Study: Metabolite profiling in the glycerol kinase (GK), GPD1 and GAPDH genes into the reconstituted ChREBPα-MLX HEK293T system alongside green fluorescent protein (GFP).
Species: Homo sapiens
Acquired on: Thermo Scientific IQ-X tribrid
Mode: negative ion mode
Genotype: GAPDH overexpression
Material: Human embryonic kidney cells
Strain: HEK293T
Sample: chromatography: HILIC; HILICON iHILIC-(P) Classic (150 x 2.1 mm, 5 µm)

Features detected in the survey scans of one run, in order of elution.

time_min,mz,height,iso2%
11.63,80.017,2.5e4,-
11.63,196.061,2.4e4,-
11.63,75.514,2.2e4,-
11.63,107.522,2.0e4,-
11.63,586.217,1.8e4,-
11.63,380.029,1.8e4,-
11.63,129.029,1.5e4,-
11.63,258.062,1.4e4,-
11.66,320.084,4.3e4,-
11.66,192.023,3.6e4,-
11.66,302.067,2.9e4,-
11.66,424.036,2.1e4,-
11.66,717.043,1.7e4,-
11.71,129.019,1.7e4,-
11.71,395.974,1.3e4,-
11.71,380.000,1.3e4,-
11.76,96.977,2.8e4,-
11.79,102.019,8.7e4,-
11.79,95.980,5.4e4,-
11.79,116.900,1.3e4,-
11.82,154.947,2.8e4,-
11.82,232.924,1.9e4,-
11.95,172.958,1.1e5,-
11.95,116.035,4.4e4,-
11.95,133.052,1.6e4,-
11.95,132.868,1.4e4,-
11.95,99.009,1.3e4,-
11.98,76.970,2.1e5,-
11.98,130.051,3.8e4,-
11.98,89.022,3.3e4,-
11.98,159.114,1.9e4,-
11.98,116.899,1.4e4,-
12.01,102.019,8.4e4,-
12.01,505.979,2.3e4,-
12.01,252.486,1.5e4,-
12.01,129.019,1.4e4,-
12.03,95.980,5.6e4,-
12.06,99.009,1.4e4,-
12.09,96.977,3.0e4,-
12.17,126.031,5.7e4,-
